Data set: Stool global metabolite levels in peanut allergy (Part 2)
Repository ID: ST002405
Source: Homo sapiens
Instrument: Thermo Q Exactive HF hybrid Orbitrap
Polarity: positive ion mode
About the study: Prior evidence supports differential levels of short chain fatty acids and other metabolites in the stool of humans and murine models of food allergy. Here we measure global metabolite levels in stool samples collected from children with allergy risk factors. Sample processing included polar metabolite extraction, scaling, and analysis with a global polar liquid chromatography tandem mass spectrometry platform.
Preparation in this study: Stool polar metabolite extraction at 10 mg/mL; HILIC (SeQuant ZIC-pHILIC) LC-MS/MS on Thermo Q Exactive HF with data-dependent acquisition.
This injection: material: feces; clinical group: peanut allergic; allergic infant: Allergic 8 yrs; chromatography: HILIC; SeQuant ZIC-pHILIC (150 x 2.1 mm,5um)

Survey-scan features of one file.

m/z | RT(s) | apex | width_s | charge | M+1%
122.069 | 1017 | 1.3e5 | 35 | - | -
166.087 | 1017 | 1.1e5 | 102 | - | -
298.188 | 1021 | 1.9e5 | 21 | 1 | 12
152.092 | 1021 | 1.1e5 | 36 | - | -
166.144 | 1022 | 1.1e5 | 96 | - | -
97.992 | 1024 | 3.5e5 | 91 | - | -
137.984 | 1024 | 2.4e5 | 45 | - | -
215.655 | 1025 | 1.1e5 | 13 | - | -
213.124 | 1026 | 6.5e5 | 19 | 1 | 6
164.129 | 1028 | 2.7e5 | 23 | - | -
180.045 | 1030 | 2.3e5 | 127 | - | -
102.092 | 1033 | 3.0e5 | 24 | - | -
202.922 | 1033 | 1.8e5 | 51 | - | -
186.944 | 1033 | 1.6e5 | 158 | - | -
169.098 | 1033 | 1.3e5 | 111 | - | -
104.108 | 1035 | 3.0e5 | 27 | - | -
239.138 | 1035 | 1.6e5 | 23 | 1 | 16
175.072 | 1037 | 3.5e5 | 7 | - | -
236.184 | 1037 | 2.1e5 | 21 | - | -
239.140 | 1037 | 1.5e5 | 25 | 1 | 18
146.118 | 1037 | 1.2e5 | 20 | - | -
97.992 | 1046 | 2.8e5 | 5 | - | -
167.118 | 1047 | 6.6e5 | 25 | - | -
265.112 | 1047 | 2.7e5 | 17 | - | -
76.076 | 1047 | 2.5e5 | 25 | - | -
204.134 | 1047 | 2.3e5 | 18 | - | -
236.184 | 1047 | 1.8e5 | 18 | - | -
205.155 | 1048 | 1.9e5 | 26 | - | -
204.135 | 1052 | 2.1e5 | 22 | - | -
177.087 | 1055 | 2.6e5 | 14 | - | -
70.066 | 1055 | 1.9e5 | 18 | - | -
155.079 | 1056 | 6.5e5 | 24 | 1 | 3
177.062 | 1056 | 1.8e5 | 18 | - | -
117.074 | 1056 | 1.7e5 | 23 | - | -
86.061 | 1064 | 2.7e5 | 25 | - | -
103.087 | 1065 | 2.3e5 | 19 | - | -
186.945 | 1066 | 1.2e5 | 16 | - | -
213.099 | 1070 | 1.4e5 | 17 | - | -
202.922 | 1070 | 1.4e5 | 30 | - | -
234.078 | 1071 | 3.8e5 | 61 | - | -
236.184 | 1071 | 3.1e5 | 63 | - | -
166.087 | 1071 | 1.1e5 | 89 | - | -
137.984 | 1077 | 2.7e5 | 47 | - | -
246.182 | 1083 | 5.2e5 | 16 | 1 | 5
219.134 | 1090 | 2.1e5 | 31 | 1 | 7
202.922 | 1090 | 1.7e5 | 48 | - | -
88.076 | 1090 | 1.4e5 | 102 | - | -
146.981 | 1095 | 3.1e5 | 375 | - | -
122.007 | 1095 | 1.7e5 | 102 | - | -
213.099 | 1095 | 1.6e5 | 31 | - | -
162.930 | 1095 | 1.2e5 | 45 | - | -
168.946 | 1096 | 3.9e5 | 84 | - | -
319.161 | 1101 | 6.2e5 | 24 | 1 | 7
137.984 | 1101 | 2.8e5 | 50 | - | -
102.092 | 1101 | 1.7e5 | 35 | - | -
219.135 | 1101 | 1.1e5 | 5 | - | -
103.124 | 1103 | 5.4e5 | 78 | - | -
234.077 | 1108 | 1.9e5 | 14 | - | -
213.099 | 1113 | 1.3e5 | 20 | - | -
303.155 | 1117 | 8.4e5 | 17 | 1 | 5
200.090 | 1117 | 1.4e5 | 17 | - | -
180.160 | 1126 | 1.4e5 | 181 | 1 | 7
202.922 | 1127 | 1.8e5 | 26 | - | -
120.973 | 1129 | 1.6e5 | 101 | - | -
236.184 | 1130 | 2.5e5 | 30 | 1 | 7
180.045 | 1130 | 2.3e5 | 74 | 1 | 5
202.922 | 1132 | 1.3e5 | 13 | - | -
137.984 | 1135 | 2.4e5 | 8 | - | -
236.184 | 1136 | 2.3e5 | 19 | - | -
137.984 | 1139 | 2.0e5 | 10 | - | -
204.135 | 1145 | 1.7e5 | 23 | 1 | 11
180.160 | 1145 | 1.4e5 | 25 | - | -
234.077 | 1147 | 3.1e5 | 12 | - | -
231.068 | 1147 | 1.1e5 | 18 | 1 | 16
146.981 | 1148 | 1.6e5 | 6 | - | -
147.145 | 1149 | 4.4e5 | 10 | - | -
147.080 | 1149 | 4.0e5 | 13 | - | -
236.183 | 1153 | 2.2e5 | 53 | - | -
180.045 | 1153 | 1.2e5 | 17 | - | -
231.070 | 1153 | 1.1e5 | 47 | - | -
315.202 | 1154 | 1.2e5 | 17 | 1 | 12
359.162 | 1156 | 1.2e5 | 23 | - | -
293.217 | 1157 | 4.2e5 | 17 | 1 | 14
213.099 | 1157 | 3.6e5 | 30 | 1 | 9
85.085 | 1157 | 1.8e5 | 33 | - | -
337.180 | 1157 | 1.1e5 | 20 | - | -
148.110 | 1158 | 5.7e5 | 22 | 1 | 9
170.099 | 1158 | 1.7e5 | 15 | 1 | 9
319.159 | 1158 | 1.2e5 | 30 | - | -
147.145 | 1159 | 4.8e5 | 12 | - | -
293.219 | 1159 | 3.5e5 | 17 | 1 | 16
214.091 | 1160 | 1.9e5 | 35 | - | -
315.199 | 1160 | 1.6e5 | 19 | - | -
131.090 | 1162 | 6.7e5 | 21 | - | -
129.103 | 1162 | 4.7e5 | 13 | - | -
136.097 | 1162 | 3.2e5 | 16 | 1 | 6
147.143 | 1162 | 1.4e5 | 9 | - | -
166.144 | 1162 | 1.3e5 | 29 | - | -
359.166 | 1162 | 1.2e5 | 27 | 1 | 29
147.146 | 1163 | 3.6e5 | 6 | - | -
214.090 | 1163 | 1.9e5 | 28 | - | -
358.201 | 1164 | 5.5e5 | 17 | - | -
147.081 | 1164 | 4.7e5 | 9 | - | -
115.087 | 1164 | 2.6e5 | 29 | - | -
147.146 | 1165 | 2.9e5 | 6 | - | -
170.099 | 1165 | 1.4e5 | 6 | - | -
166.087 | 1165 | 1.1e5 | 31 | - | -
99.092 | 1173 | 5.0e5 | 25 | - | -
213.099 | 1174 | 2.3e5 | 15 | - | -
147.082 | 1174 | 1.9e5 | 7 | - | -
128.071 | 1176 | 6.7e5 | 41 | 1 | 3
137.984 | 1176 | 1.5e5 | 9 | - | -
234.077 | 1178 | 3.9e5 | 25 | - | -
137.984 | 1185 | 2.1e5 | 9 | - | -
213.099 | 1187 | 1.4e5 | 30 | - | -
234.077 | 1189 | 1.9e5 | 13 | - | -
113.091 | 1189 | 1.8e5 | 22 | - | -
191.077 | 1189 | 1.3e5 | 10 | - | -
137.984 | 1196 | 2.6e5 | 19 | 1 | 5
202.922 | 1196 | 1.4e5 | 28 | - | -
88.076 | 1196 | 1.4e5 | 60 | - | -
236.184 | 1200 | 2.4e5 | 60 | - | -
234.078 | 1200 | 1.5e5 | 18 | 1 | 10
176.140 | 1204 | 3.0e5 | 23 | - | -
166.087 | 1205 | 1.1e5 | 199 | - | -
137.984 | 1209 | 2.9e5 | 8 | 1 | 3
101.116 | 1209 | 1.4e5 | 49 | - | -
166.144 | 1211 | 1.1e5 | 30 | - | -
202.922 | 1218 | 1.4e5 | 21 | - | -
176.117 | 1219 | 1.5e5 | 27 | 1 | 9
236.184 | 1222 | 2.4e5 | 23 | - | -
184.124 | 1225 | 3.2e5 | 23 | - | -
213.099 | 1227 | 1.6e5 | 37 | 1 | 10
180.045 | 1231 | 2.7e5 | 68 | - | -
128.071 | 1232 | 1.8e5 | 21 | - | -
180.160 | 1232 | 1.7e5 | 68 | - | -
186.944 | 1233 | 1.8e5 | 185 | 1 | 10
162.929 | 1233 | 1.1e5 | 54 | - | -
236.184 | 1235 | 2.7e5 | 8 | - | -
213.099 | 1245 | 1.3e5 | 31 | 1 | 9
213.099 | 1263 | 1.3e5 | 35 | - | -
146.981 | 1275 | 3.4e5 | 415 | - | -
120.973 | 1297 | 2.0e5 | 137 | - | -
234.077 | 1297 | 1.2e5 | 12 | - | -
122.007 | 1305 | 1.9e5 | 164 | - | -
234.078 | 1309 | 1.3e5 | 12 | - | -
234.077 | 1319 | 1.3e5 | 9 | - | -
234.078 | 1324 | 1.3e5 | 8 | - | -
149.118 | 1326 | 4.1e5 | 334 | - | -
137.984 | 1326 | 3.8e5 | 406 | - | -
234.077 | 1334 | 1.2e5 | 54 | - | -
81.054 | 1340 | 2.8e5 | 187 | - | -
236.184 | 1354 | 3.5e5 | 172 | - | -
213.099 | 1355 | 1.7e5 | 85 | - | -
234.078 | 1356 | 1.4e5 | 45 | 1 | 6
74.061 | 1362 | 1.5e5 | 178 | - | -
147.113 | 1371 | 1.2e5 | 87 | 1 | 6
120.973 | 1378 | 1.7e5 | 73 | 1 | 8
74.061 | 1378 | 1.4e5 | 26 | - | -
88.076 | 1387 | 1.7e5 | 344 | - | -
202.922 | 1389 | 3.0e5 | 270 | - | -
122.007 | 1389 | 1.5e5 | 73 | - | -
234.077 | 1396 | 1.2e5 | 9 | - | -
234.077 | 1405 | 1.3e5 | 18 | - | -
213.099 | 1408 | 1.6e5 | 50 | 1 | 9
162.930 | 1408 | 1.4e5 | 224 | - | -
234.077 | 1418 | 1.4e5 | 27 | 1 | 7
130.098 | 1420 | 1.6e5 | 27 | - | -
202.192 | 1422 | 1.8e5 | 110 | - | -
74.061 | 1427 | 1.5e5 | 81 | - | -
213.099 | 1431 | 2.0e5 | 84 | - | -
189.179 | 1442 | 2.9e5 | 188 | - | -
234.078 | 1442 | 1.7e5 | 33 | - | -
234.078 | 1463 | 1.6e5 | 13 | - | -
120.973 | 1468 | 1.7e5 | 68 | 1 | 11
122.007 | 1468 | 1.5e5 | 34 | 1 | 7
97.992 | 1469 | 6.1e5 | 473 | - | -
234.078 | 1472 | 1.6e5 | 25 | - | -
236.184 | 1481 | 4.3e5 | 239 | 1 | 4
143.040 | 1486 | 1.6e5 | 67 | - | -
162.930 | 1493 | 1.3e5 | 48 | - | -
122.007 | 1493 | 1.2e5 | 70 | 1 | 12
234.078 | 1496 | 1.6e5 | 20 | - | -
143.040 | 1498 | 1.2e5 | 7 | - | -
143.040 | 1503 | 1.5e5 | 34 | - | -
186.945 | 1504 | 1.3e5 | 40 | - | -
234.078 | 1506 | 1.5e5 | 18 | - | -
74.061 | 1514 | 1.5e5 | 41 | - | -
234.918 | 1516 | 1.3e5 | 13 | - | -
234.918 | 1525 | 1.5e5 | 21 | - | -
234.078 | 1529 | 1.9e5 | 47 | 1 | 4
202.192 | 1529 | 1.5e5 | 35 | - | -
74.061 | 1531 | 1.5e5 | 98 | - | -
234.918 | 1542 | 1.4e5 | 8 | - | -
119.040 | 1547 | 1.2e5 | 160 | - | -
213.099 | 1550 | 1.7e5 | 74 | 1 | 7
186.945 | 1550 | 1.1e5 | 31 | - | -
202.192 | 1556 | 1.1e5 | 25 | - | -
234.078 | 1561 | 1.8e5 | 9 | - | -
234.077 | 1566 | 2.2e5 | 12 | - | -
